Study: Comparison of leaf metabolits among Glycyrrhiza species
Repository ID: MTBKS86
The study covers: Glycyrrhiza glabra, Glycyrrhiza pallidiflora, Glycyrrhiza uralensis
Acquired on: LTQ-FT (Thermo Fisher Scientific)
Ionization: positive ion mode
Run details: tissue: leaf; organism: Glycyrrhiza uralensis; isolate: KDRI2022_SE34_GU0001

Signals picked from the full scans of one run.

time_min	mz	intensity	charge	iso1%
6.15	378.036	5.8e4	-	-
6.15	395.095	5.3e4	1	9
6.18	379.122	6.1e4	-	-
6.18	1189.438	3.0e4	1	56
6.18	408.139	2.9e4	-	-
6.18	325.113	2.5e4	-	-
6.18	308.002	2.3e4	-	-
6.18	735.254	2.1e4	-	-
6.18	236.113	1.8e4	-	-
6.18	374.156	1.7e4	-	-
6.22	374.166	8.7e4	1	10
6.22	810.918	4.5e4	-	-
6.22	380.032	2.7e4	-	-
6.24	376.038	6.8e4	-	-
6.24	401.131	1.7e4	-	-
6.27	543.133	7.2e4	1	18
6.27	652.231	4.2e4	-	-
6.27	332.155	1.8e4	-	-
6.27	204.087	1.8e4	-	-
6.27	337.111	1.6e4	-	-
6.30	864.321	3.9e4	-	-
6.30	721.239	3.5e4	1	26
6.30	869.276	3.5e4	-	-
6.30	522.185	2.3e4	-	-
6.30	527.168	1.8e4	-	-
6.32	376.038	8.5e4	-	-
6.32	381.069	2.6e4	-	-
6.32	519.160	1.7e4	-	-
6.36	707.189	5.3e4	1	21
6.36	723.197	3.8e4	-	-
6.36	533.156	2.6e4	-	-
6.36	1050.344	2.6e4	-	-
6.36	1065.315	1.8e4	1	66
6.36	1206.439	1.7e4	1	55
6.39	325.106	6.2e4	-	-
6.39	343.124	5.6e4	-	-
6.39	487.166	4.0e4	-	-
6.39	649.219	3.7e4	-	-
6.39	342.140	3.5e4	-	-
6.39	689.212	3.4e4	-	-
